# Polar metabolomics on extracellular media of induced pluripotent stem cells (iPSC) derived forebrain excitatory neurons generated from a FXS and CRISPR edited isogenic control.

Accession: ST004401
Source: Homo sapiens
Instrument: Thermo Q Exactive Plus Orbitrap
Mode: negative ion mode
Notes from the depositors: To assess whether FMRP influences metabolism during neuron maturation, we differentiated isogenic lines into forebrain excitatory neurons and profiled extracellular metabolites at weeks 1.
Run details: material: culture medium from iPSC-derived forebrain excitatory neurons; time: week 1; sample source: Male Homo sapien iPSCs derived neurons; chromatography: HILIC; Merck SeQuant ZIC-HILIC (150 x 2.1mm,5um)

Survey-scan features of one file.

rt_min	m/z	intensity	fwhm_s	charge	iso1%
12.10	160.892	4.2e4	81	-	-
12.13	156.894	4.6e4	87	-	-
12.13	119.035	3.7e4	6	-	-
12.13	268.096	3.6e4	10	-	-
12.13	141.066	3.4e4	15	-	-
12.13	139.014	3.1e4	13	-	-
12.13	226.085	3.0e4	6	-	-
12.13	279.100	3.0e4	7	-	-
12.15	134.046	1.9e5	23	-	-
12.15	134.071	8.5e4	6	-	-
12.15	140.965	7.1e4	81	-	-
12.15	339.200	5.6e4	87	-	-
12.15	103.039	3.2e4	13	-	-
12.15	151.039	3.0e4	20	-	-
12.18	188.954	6.1e4	74	-	-
12.18	186.067	4.8e4	16	-	-
12.18	215.068	3.4e4	22	-	-
12.22	133.040	2.3e5	48	-	-
12.22	117.019	1.7e5	4	-	-
12.22	89.013	1.4e5	10	-	-
12.22	134.071	1.4e5	10	-	-
12.22	119.060	1.3e5	52	-	-
12.22	241.084	9.6e4	4	-	-
12.22	143.035	9.5e4	28	-	-
12.22	230.105	9.4e4	3	-	-
12.22	232.084	8.6e4	3	-	-
12.22	176.082	8.5e4	52	-	-
12.22	218.068	7.7e4	9	-	-
12.22	115.029	7.6e4	41	-	-
12.22	172.070	7.4e4	39	-	-
12.22	212.057	7.3e4	26	-	-
12.22	104.024	7.1e4	10	-	-
12.22	240.089	6.9e4	6	-	-
12.22	189.041	6.9e4	9	-	-
12.22	126.030	6.8e4	15	-	-
12.22	94.040	6.3e4	19	-	-
12.22	219.088	6.3e4	9	-	-
12.22	244.084	6.2e4	3	-	-
12.22	224.094	6.2e4	9	-	-
12.22	220.084	6.1e4	3	-	-
12.22	218.104	6.0e4	10	-	-
12.22	227.068	5.8e4	4	-	-
12.22	97.003	5.8e4	9	-	-
12.22	262.908	5.5e4	68	-	-
12.22	108.032	5.4e4	28	-	-
12.22	187.073	5.0e4	9	-	-
12.22	119.035	4.7e4	9	-	-
12.22	206.068	4.4e4	9	-	-
12.22	187.081	4.2e4	12	-	-
12.22	72.992	4.1e4	12	-	-
12.22	231.100	4.1e4	3	-	-
12.22	141.030	4.0e4	10	-	-
12.22	242.068	3.9e4	10	-	-
12.22	168.077	3.9e4	6	-	-
12.22	296.127	3.8e4	4	-	-
12.22	257.080	3.8e4	4	-	-
12.22	227.105	3.7e4	10	-	-
12.22	227.093	3.7e4	7	-	-
12.22	238.949	3.7e4	67	-	-
12.22	273.111	3.6e4	10	-	-
12.22	188.082	3.5e4	16	-	-
12.22	259.095	3.4e4	8	-	-
12.22	110.071	3.3e4	13	-	-
12.22	270.100	3.2e4	3	-	-
12.22	103.002	3.1e4	9	-	-
12.22	149.071	3.1e4	7	-	-
12.22	165.018	3.1e4	20	-	-
12.22	221.068	3.0e4	4	-	-
12.25	213.186	3.8e4	59	-	-
12.25	211.097	3.1e4	10	-	-
12.27	74.992	2.2e5	28	-	-
12.27	180.957	1.2e5	78	-	-
12.27	148.961	8.5e4	80	-	-
12.30	196.935	5.9e4	73	-	-
12.30	132.983	5.0e4	76	-	-
12.30	176.941	3.4e4	25	-	-
12.30	164.939	3.3e4	9	-	-
12.32	254.926	4.1e4	68	-	-
12.35	246.930	6.3e4	71	-	-
12.35	200.173	3.2e4	20	-	-
12.39	117.055	3.1e4	15	-	-
12.42	75.993	3.9e4	77	-	-
12.42	119.035	3.4e4	12	-	-
12.44	165.077	7.1e4	14	-	-
12.44	189.041	4.2e4	9	-	-
12.44	160.070	3.6e4	6	-	-
12.44	125.899	3.3e4	10	-	-
12.44	144.019	3.3e4	17	-	-
12.47	116.906	2.1e5	222	-	-
12.47	134.046	1.8e5	10	-	-
12.47	134.071	8.1e4	17	-	-
12.47	185.046	6.4e4	29	-	-
12.47	207.088	4.8e4	7	-	-
12.47	158.054	4.7e4	6	-	-
12.47	271.095	4.7e4	4	-	-
12.47	249.089	4.4e4	3	-	-
12.47	192.077	4.2e4	10	-	-
12.47	201.089	4.2e4	10	-	-
12.47	126.019	4.0e4	10	-	-
12.47	149.082	3.9e4	14	-	-
12.47	119.043	3.7e4	7	-	-
12.47	208.062	3.7e4	7	-	-
12.47	227.105	3.6e4	7	-	-
12.47	187.081	3.5e4	9	-	-
12.47	240.100	3.4e4	4	-	-
12.47	141.030	3.4e4	9	-	-
12.47	121.059	3.2e4	6	-	-
12.47	238.085	3.2e4	4	-	-
12.47	250.085	3.1e4	4	-	-
12.47	226.085	3.1e4	4	-	-
12.47	122.071	3.1e4	13	-	-
12.47	163.050	3.0e4	9	-	-
12.49	170.942	2.8e5	16	-	-
12.49	88.969	4.2e4	16	-	-
12.49	172.938	3.4e4	9	-	-
12.51	211.097	3.6e4	78	-	-
12.54	71.012	3.9e4	112	-	-
12.54	141.066	3.7e4	45	-	-
12.54	139.006	3.0e4	42	-	-
12.56	125.899	3.9e4	6	-	-
12.56	104.024	3.6e4	7	-	-
12.56	119.034	3.4e4	9	-	-
12.59	165.091	6.4e4	97	-	-
12.61	155.065	4.4e4	19	-	-
12.61	125.898	4.3e4	6	-	-
12.61	118.004	4.2e4	20	-	-
12.61	110.071	3.7e4	22	-	-
12.63	203.088	1.4e5	26	-	-
12.63	170.996	1.3e5	87	-	-
12.63	263.125	1.0e5	16	-	-
12.63	219.066	9.0e4	25	-	-
12.63	94.003	7.6e4	7	-	-
12.63	146.094	3.6e4	16	-	-
12.63	294.179	3.6e4	64	-	-
12.63	163.039	3.6e4	71	-	-
12.66	331.184	5.3e4	14	1	15
12.66	395.251	4.6e4	11	1	14
12.66	291.055	4.5e4	19	-	-
12.66	167.107	3.6e4	58	-	-
12.68	235.121	1.8e5	75	-	-
12.68	146.965	1.6e5	36	-	-
12.68	230.076	1.4e5	21	1	3
12.68	185.090	1.2e5	22	-	-
12.68	319.064	9.3e4	13	-	-
12.68	151.117	8.9e4	16	-	-
12.68	243.081	8.3e4	24	-	-
12.68	100.932	5.7e4	19	-	-
12.68	265.057	5.0e4	20	-	-
12.68	283.074	3.2e4	27	-	-
12.68	235.134	3.1e4	25	-	-
12.71	134.046	2.0e5	19	-	-
12.71	123.901	1.6e5	85	-	-
12.71	238.128	5.1e4	27	-	-
12.71	259.059	4.6e4	25	-	-
12.71	115.029	4.5e4	7	-	-
12.71	165.018	4.4e4	27	-	-
12.71	144.066	3.2e4	39	-	-
12.73	211.073	8.1e4	7	-	-
12.73	221.154	7.2e4	69	-	-
12.73	143.035	6.4e4	6	-	-
12.73	125.899	5.6e4	10	-	-
12.73	118.004	5.4e4	4	-	-
12.73	192.077	3.8e4	9	-	-
12.73	180.077	3.7e4	9	-	-
12.73	104.034	3.7e4	55	-	-
12.73	197.083	3.1e4	7	-	-
12.76	121.028	1.9e5	19	-	-
12.76	115.920	5.3e4	22	-	-
12.76	100.003	4.2e4	6	-	-
12.78	159.893	4.4e4	52	-	-
12.78	151.039	3.9e4	75	-	-
12.78	117.055	3.4e4	43	-	-
12.78	185.118	3.1e4	35	-	-
12.85	87.044	2.0e5	80	-	-
12.85	74.992	1.8e5	17	-	-
12.85	125.899	5.7e4	9	-	-
12.85	173.957	3.2e4	30	-	-
12.88	128.932	2.6e5	212	-	-
12.88	136.051	2.5e5	6	-	-
12.88	107.933	6.7e4	69	-	-
12.90	126.055	1.4e5	97	-	-
12.90	117.020	6.3e4	7	-	-
12.90	176.046	4.2e4	16	-	-
12.90	176.082	4.1e4	10	-	-
12.90	196.935	3.9e4	17	-	-
12.90	104.024	3.7e4	12	-	-
12.90	217.073	3.5e4	6	-	-
12.90	185.046	3.4e4	13	-	-
12.90	182.046	3.4e4	6	-	-
12.90	79.029	3.1e4	7	-	-
12.90	190.062	3.1e4	16	-	-
12.90	77.968	3.0e4	30	-	-
12.92	121.028	1.9e5	43	-	-
12.92	137.046	4.1e4	14	-	-
12.92	98.035	3.8e4	14	-	-
12.95	125.899	5.5e4	6	-	-
12.97	105.935	1.4e5	84	-	-
12.97	177.041	3.5e4	14	-	-
13.00	74.992	1.8e5	25	-	-
13.00	114.935	5.0e4	85	-	-
13.00	172.051	3.9e4	16	-	-
13.00	147.055	3.7e4	9	-	-
13.00	246.930	3.6e4	17	-	-
13.00	135.944	3.3e4	26	-	-
13.02	134.046	1.7e5	7	-	-
13.04	125.899	4.9e4	6	-	-
13.04	188.954	3.6e4	22	-	-
13.09	213.186	4.0e4	54	-	-
13.09	156.066	3.1e4	6	-	-
13.14	134.046	1.8e5	12	-	-
13.14	193.035	9.3e4	27	-	-
13.14	253.077	8.5e4	26	-	-
13.14	217.073	4.5e4	12	-	-
13.14	98.035	4.0e4	13	-	-
13.14	341.192	3.7e4	17	-	-
13.14	84.019	3.7e4	9	-	-
13.14	136.098	3.1e4	25	-	-
13.16	111.019	2.4e5	65	-	-
13.16	154.946	1.2e5	67	-	-
13.16	134.071	7.0e4	17	-	-
13.16	94.003	6.9e4	9	-	-
13.16	301.051	5.1e4	30	-	-
13.16	172.051	5.0e4	12	-	-
13.16	79.029	4.6e4	6	-	-
13.16	149.035	4.2e4	14	-	-
13.16	182.046	3.8e4	14	-	-
13.16	103.039	3.4e4	84	-	-
13.16	190.062	3.1e4	12	-	-
13.19	178.059	1.2e5	23	-	-
13.19	174.101	7.5e4	19	-	-
13.19	125.899	5.4e4	10	-	-
13.19	404.105	3.3e4	20	-	-
13.19	164.890	3.3e4	46	-	-
13.19	369.198	2.4e5	14	1	15
13.21	87.044	1.9e5	16	-	-
13.21	156.077	1.4e5	20	-	-
13.21	229.062	8.1e4	22	-	-
13.21	155.065	4.3e4	22	-	-
13.21	94.037	3.7e4	164	-	-
13.21	239.040	3.7e4	19	-	-
13.21	293.063	3.2e4	23	-	-
13.21	369.186	3.1e4	16	-	-
13.22	258.082	1.4e5	17	1	9
13.24	195.086	2.7e5	27	-	-
13.24	179.124	1.5e5	19	-	-
13.24	263.125	1.2e5	20	-	-
13.24	406.903	3.6e4	23	-	-
13.24	347.216	3.6e4	11	-	-
13.24	391.168	3.1e4	19	1	30
13.26	235.079	1.1e5	27	-	-
13.26	213.084	8.2e4	23	-	-
13.27	391.180	4.2e4	19	1	12
13.29	117.020	9.8e4	6	-	-
13.29	126.019	3.0e4	9	-	-
13.31	93.045	3.3e4	29	-	-
13.33	125.899	4.8e4	9	-	-
13.33	269.055	4.2e4	26	-	-
13.38	335.027	3.4e4	26	-	-
13.41	227.108	3.1e4	17	-	-
13.43	128.034	2.3e5	80	-	-
13.43	98.023	2.2e5	38	-	-
13.43	134.046	1.9e5	19	-	-
13.43	74.992	1.8e5	14	-	-
13.43	104.024	4.7e4	9	-	-
13.43	123.030	3.6e4	6	-	-
13.43	100.003	3.4e4	27	-	-
13.43	84.019	3.1e4	12	-	-
13.43	199.133	3.1e4	33	-	-
13.43	192.077	3.1e4	12	-	-
13.43	110.071	3.0e4	48	-	-
13.45	218.104	3.9e4	9	-	-
13.45	187.073	3.1e4	7	-	-
13.45	94.040	3.1e4	12	-	-
13.45	126.030	3.0e4	9	-	-
13.48	87.044	1.9e5	12	-	-
13.48	158.071	7.6e4	78	-	-
13.48	115.029	6.8e4	7	-	-
13.48	182.046	5.2e4	25	-	-
13.48	170.046	4.8e4	22	-	-
13.48	144.019	4.7e4	12	-	-
13.48	117.045	4.6e4	17	-	-
13.48	149.054	4.5e4	14	-	-
13.48	146.046	4.2e4	19	-	-
13.48	212.057	3.9e4	22	-	-
13.48	158.054	3.8e4	7	-	-
13.48	180.077	3.8e4	10	-	-
13.48	189.041	3.7e4	9	-	-
13.48	174.041	3.6e4	7	-	-
13.48	222.078	3.4e4	7	-	-
13.48	227.068	3.4e4	8	-	-
13.48	197.057	3.3e4	12	-	-
13.48	217.084	3.2e4	6	-	-
13.50	219.088	4.5e4	36	-	-
13.50	186.067	3.3e4	7	-	-
13.50	197.082	3.2e4	23	-	-
13.50	187.097	3.2e4	83	-	-
13.60	125.899	4.0e4	15	-	-
13.67	134.071	5.5e4	13	-	-
13.67	122.966	4.5e4	64	-	-
13.70	74.992	1.9e5	17	-	-
13.70	112.936	4.7e4	15	-	-
13.70	91.930	3.1e4	7	-	-
13.72	176.082	4.9e4	36	-	-
13.72	186.067	3.3e4	7	-	-
13.77	134.046	1.8e5	19	-	-
13.79	128.034	2.0e5	51	-	-
13.79	213.089	1.1e5	16	-	-
13.79	225.089	9.8e4	10	1	16
13.79	134.071	8.7e4	22	-	-
13.79	137.046	5.8e4	30	-	-
13.79	132.039	5.1e4	25	-	-
13.79	94.040	4.1e4	20	-	-
13.79	100.003	4.0e4	52	-	-
13.79	187.073	3.6e4	10	-	-
13.79	164.065	3.6e4	20	-	-
13.79	180.077	3.6e4	17	-	-
13.79	206.068	3.5e4	9	-	-
13.79	215.068	3.5e4	10	-	-
13.79	231.089	3.5e4	7	-	-
13.79	197.057	3.1e4	22	-	-
13.84	164.939	3.5e4	22	-	-
13.84	178.902	3.2e4	16	-	-
13.89	76.003	4.7e4	10	-	-
13.91	188.093	4.7e4	38	-	-
13.91	117.045	4.5e4	19	-	-
13.91	220.084	4.0e4	4	-	-
13.91	215.057	3.5e4	6	-	-
13.91	158.054	3.5e4	15	-	-
13.91	122.054	3.1e4	6	-	-
13.94	121.028	1.9e5	28	-	-
13.96	97.003	3.9e4	15	-	-
13.99	117.019	1.1e5	12	-	-
13.99	135.019	7.5e4	57	-	-
13.99	226.073	6.4e4	10	-	-
13.99	79.029	4.5e4	25	-	-
13.99	220.084	4.3e4	4	-	-
13.99	258.100	3.6e4	8	-	-
14.03	103.039	4.3e4	134	-	-
14.06	74.992	2.1e5	35	-	-
14.06	76.990	4.1e4	67	-	-
14.06	219.175	3.4e4	16	-	-
14.06	72.008	3.2e4	23	-	-
14.11	190.073	1.5e5	58	-	-
14.11	147.030	1.1e5	32	-	-
14.11	230.104	7.6e4	5	-	-
14.11	218.068	7.3e4	29	-	-
14.11	203.057	7.3e4	55	-	-
14.11	243.100	7.2e4	10	-	-
14.11	177.041	6.8e4	45	-	-
14.11	240.089	6.2e4	6	-	-
14.11	253.084	5.1e4	10	-	-
14.11	223.073	5.1e4	4	-	-
14.11	153.030	5.0e4	17	-	-
14.11	246.100	4.8e4	4	-	-
14.11	174.041	4.5e4	7	-	-
14.11	172.070	4.5e4	19	-	-
14.11	251.105	4.5e4	4	-	-
14.11	259.095	4.4e4	4	-	-
14.11	215.057	4.1e4	35	-	-
14.11	182.056	4.1e4	30	-	-
14.11	126.030	4.1e4	26	-	-
14.11	282.111	3.8e4	7	-	-
14.11	215.068	3.8e4	6	-	-
14.11	242.068	3.7e4	3	-	-
14.11	187.073	3.6e4	6	-	-
14.11	153.066	3.6e4	12	-	-
14.11	227.068	3.6e4	6	-	-
14.11	119.035	3.4e4	15	-	-
14.11	221.068	3.3e4	9	-	-
14.11	170.072	3.1e4	7	-	-
14.13	111.019	2.8e5	77	-	-
14.13	108.019	2.8e5	54	-	-
14.13	98.023	2.8e5	41	-	-
14.13	81.044	2.5e5	116	-	-
14.13	94.003	1.5e5	15	-	-
14.13	117.020	1.3e5	9	-	-
14.13	120.019	1.1e5	60	-	-
14.13	146.054	8.8e4	32	-	-
14.13	118.004	6.6e4	30	-	-
14.13	164.082	6.6e4	46	-	-
14.13	143.035	6.2e4	22	-	-
14.13	148.062	5.5e4	55	-	-
14.13	104.024	5.3e4	20	-	-
14.13	219.088	5.3e4	9	-	-
14.13	172.976	4.3e4	96	-	-
14.13	123.030	4.2e4	35	-	-
14.13	97.003	4.1e4	7	-	-
14.13	164.057	3.6e4	7	-	-
14.13	94.040	3.6e4	7	-	-
14.13	141.030	3.5e4	25	-	-
14.13	155.045	3.2e4	19	-	-
14.13	164.890	3.0e4	9	-	-
14.16	134.046	2.1e5	22	-	-
14.16	115.050	4.0e4	112	-	-
14.20	151.075	4.2e4	148	-	-
14.20	234.100	3.4e4	10	-	-
14.20	239.068	3.3e4	14	-	-
14.23	187.062	2.7e5	30	-	-
14.23	93.008	2.3e5	45	-	-
14.23	173.046	2.2e5	49	-	-
